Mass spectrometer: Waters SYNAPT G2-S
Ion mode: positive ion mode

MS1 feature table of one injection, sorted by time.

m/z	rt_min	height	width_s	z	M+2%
144.992	7.34	5.3e2	61	-	-
419.239	7.34	5.3e2	28	-	-
271.188	7.40	2.1e3	12	-	-
558.327	7.40	1.8e3	16	-	-
419.202	7.40	1.7e3	16	-	-
495.255	7.40	1.1e3	16	-	-
464.281	7.40	9.4e2	25	1	-
289.177	7.40	6.8e2	37	-	-
483.257	7.40	6.0e2	16	-	-
453.253	7.40	5.6e2	20	-	-
293.208	7.40	5.2e2	25	-	-
291.156	7.40	4.8e2	33	-	-
363.213	7.40	3.0e2	36	-	-
144.982	7.40	3.0e2	23	-	-
471.256	7.48	6.0e2	32	-	-
158.964	7.48	4.0e2	41	-	-
230.248	7.53	1.9e3	12	-	-
405.224	7.53	1.6e3	20	-	-
149.023	7.53	1.1e3	28	-	-
531.256	7.53	5.9e2	37	-	-
463.229	7.53	5.9e2	23	-	-
305.209	7.53	4.0e2	28	-	-
207.106	7.53	3.4e2	20	-	-
145.955	7.53	3.0e2	25	-	-
493.276	7.61	2.7e3	15	1	-
317.175	7.61	1.3e3	28	-	-
537.302	7.61	9.7e2	20	-	-
371.162	7.61	9.7e2	25	-	-
505.270	7.61	3.9e2	25	-	-
140.994	7.61	3.9e2	48	-	-
288.922	7.61	3.4e2	32	-	-
194.118	7.67	8.1e2	45	-	-
171.099	7.67	4.5e2	56	-	-
265.178	7.67	3.9e2	28	-	-
350.253	7.73	2.2e3	23	1	-
282.221	7.73	7.1e2	73	-	-
102.954	7.73	3.9e2	60	-	-
507.291	7.73	3.1e2	32	-	-
495.291	7.73	2.3e2	25	-	-
293.172	7.81	7.0e2	32	-	-
193.132	7.81	6.6e2	45	-	-
132.055	7.81	3.1e2	36	-	-
182.058	7.81	3.0e2	41	-	-
711.404	7.87	1.2e3	21	-	-
820.468	7.87	1.2e3	20	-	-
730.441	7.87	8.1e2	32	-	-
619.310	7.87	6.2e2	20	-	-
556.310	7.87	5.0e2	20	-	-
560.304	7.87	2.1e2	20	-	-
644.362	7.94	2.8e3	20	2	-
666.876	7.94	2.6e3	12	-	-
600.337	7.94	1.6e3	23	-	-
329.208	7.94	1.3e3	32	-	-
752.450	7.94	8.6e2	16	-	-
708.426	7.94	8.4e2	23	-	-
495.939	7.94	8.4e2	12	-	-
700.418	7.94	7.4e2	23	-	-
578.324	7.94	6.6e2	12	-	-
511.281	7.94	6.1e2	20	-	-
215.125	7.94	5.9e2	76	-	-
273.166	7.94	5.8e2	20	-	-
740.414	7.94	4.8e2	23	-	-
101.964	7.94	3.1e2	36	-	-
337.235	8.00	2.8e3	28	-	-
715.397	8.08	2.0e3	32	-	-
759.755	8.08	1.3e3	12	-	-
245.151	8.08	8.0e2	20	-	-
199.180	8.08	6.8e2	114	-	-
721.392	8.08	6.0e2	16	-	-
126.960	8.08	5.9e2	25	-	-
156.042	8.08	5.0e2	53	-	-
125.083	8.08	4.1e2	32	-	-
239.088	8.08	3.6e2	63	-	-
775.442	8.14	1.8e3	15	-	-
774.438	8.14	1.6e3	20	-	-
789.108	8.14	1.5e3	12	-	-
124.965	8.14	1.4e3	106	-	-
731.752	8.14	1.4e3	12	-	-
700.721	8.14	1.3e3	16	-	-
744.748	8.14	1.2e3	20	-	-
671.369	8.14	1.1e3	16	3	-
351.214	8.14	7.9e2	12	-	-
750.405	8.14	7.1e2	20	-	-
226.951	8.14	5.2e2	28	-	-
760.424	8.14	4.2e2	15	-	-
795.439	8.14	4.2e2	20	-	-
311.126	8.14	2.7e2	43	-	-
141.984	8.20	1.7e3	138	-	-
730.404	8.20	1.6e3	28	-	-
716.064	8.20	8.0e2	20	-	-
702.065	8.20	7.6e2	28	-	-
686.386	8.20	7.5e2	20	-	-
100.510	8.20	5.0e2	68	-	-
715.422	8.20	4.7e2	20	-	-
199.169	8.28	1.4e3	20	-	-
187.126	8.28	7.5e2	137	-	-
527.304	8.34	1.4e3	22	-	-
701.388	8.34	9.7e2	28	-	-
540.293	8.42	2.7e3	17	-	-
721.387	8.42	2.6e3	17	-	-
535.637	8.42	2.3e3	20	-	-
803.444	8.42	2.3e3	24	-	-
696.364	8.42	2.1e3	17	-	-
601.328	8.42	2.0e3	17	-	-
556.991	8.42	1.9e3	17	-	-
818.479	8.42	1.8e3	24	-	-
774.457	8.42	1.8e3	12	-	-
787.452	8.42	1.7e3	12	-	-
781.427	8.42	1.7e3	22	-	-
796.469	8.42	1.7e3	17	-	-
847.467	8.42	1.6e3	17	-	-
765.445	8.42	1.5e3	20	-	-
744.412	8.42	1.5e3	17	-	-
797.433	8.42	1.4e3	29	-	-
581.349	8.42	1.4e3	24	-	-
774.421	8.42	1.4e3	33	-	-
809.470	8.42	1.3e3	40	-	-
481.259	8.42	1.3e3	17	-	-
690.378	8.42	1.2e3	24	-	-
787.426	8.42	1.0e3	25	-	-
766.429	8.42	7.9e2	36	-	-
475.934	8.48	2.8e3	22	-	-
385.177	8.48	2.2e3	33	-	-
701.397	8.48	8.4e2	36	-	-
100.957	8.62	2.3e3	168	-	-
630.356	8.75	1.9e3	32	-	-
802.463	8.81	2.5e3	34	-	-
755.457	8.81	2.4e3	29	-	-
765.415	8.81	2.4e3	45	-	-
133.086	8.81	1.9e3	29	-	-
789.443	8.81	1.0e3	65	-	-
837.508	8.90	2.5e3	29	-	-
632.699	8.90	2.4e3	17	-	-
793.982	8.96	2.8e3	34	-	-
845.998	8.96	2.4e3	16	-	-
772.432	9.04	2.5e3	16	-	-
550.430	9.10	1.7e3	20	-	-
619.436	9.16	1.2e3	32	-	-
133.064	9.24	1.3e3	207	-	-
350.266	9.24	1.2e3	41	-	-
156.043	9.24	6.7e2	86	-	-
385.178	9.30	1.4e3	36	-	-
622.469	9.38	7.7e2	24	-	-
750.433	9.44	1.7e3	29	-	-
366.138	9.44	7.0e2	82	-	-
587.997	9.52	2.8e3	17	-	-
801.983	9.52	2.7e3	12	-	-
824.494	9.52	2.6e3	32	-	-
538.646	9.52	2.4e3	20	-	-
735.944	9.52	2.3e3	12	2	-
763.976	9.52	1.8e3	16	-	-
714.434	9.52	1.5e3	24	-	-
558.647	9.52	1.4e3	17	-	-
735.522	9.52	1.3e3	20	-	-
595.344	9.52	1.2e3	24	-	-
360.243	9.52	1.2e3	194	-	-
741.468	9.52	1.1e3	29	-	-
787.446	9.52	1.0e3	20	-	-
236.167	9.52	8.3e2	74	-	-
174.082	9.52	6.3e2	250	-	-
663.461	9.58	2.5e3	25	-	-
606.344	9.58	1.6e3	24	-	-
559.378	9.58	1.5e3	15	-	-
576.344	9.58	1.5e3	24	-	-
114.066	9.64	1.2e3	97	-	-
575.412	9.64	1.2e3	37	-	-
421.232	9.64	7.0e2	80	-	-
336.837	9.64	5.4e2	25	-	-
200.862	9.72	1.4e3	94	-	-
282.278	9.72	1.1e3	17	-	-
215.089	9.72	8.2e2	57	-	-
359.104	9.72	6.8e2	25	-	-
207.111	9.72	6.4e2	205	-	-
216.128	9.72	6.2e2	85	-	-
347.131	9.72	3.5e2	37	-	-
184.889	9.78	2.6e3	86	-	-
171.149	9.78	2.5e3	267	-	-
282.221	9.78	2.3e3	52	-	-
187.126	9.78	1.7e3	154	-	-
257.136	9.78	1.5e3	242	-	-
343.130	9.78	1.5e3	37	-	-
201.073	9.78	1.2e3	242	-	-
268.849	9.78	8.4e2	72	-	-
405.172	9.78	8.0e2	198	-	-
326.377	9.78	7.1e2	166	-	-
216.837	9.78	6.3e2	114	-	-
171.100	9.86	1.5e3	254	-	-
361.146	9.86	1.3e3	245	-	-
252.875	9.86	7.9e2	60	-	-
657.403	9.86	4.3e2	28	-	-
327.099	9.91	2.1e3	20	-	-
457.348	9.91	1.2e3	20	-	-
285.203	9.91	7.8e2	98	-	-
665.386	9.91	6.5e2	24	-	-
413.323	9.99	1.8e3	24	-	-
820.478	9.99	8.0e2	15	-	-
226.159	9.99	7.3e2	109	-	-
289.153	9.99	5.0e2	28	-	-
360.362	9.99	4.0e2	40	-	-
809.472	10.05	2.8e3	15	-	-
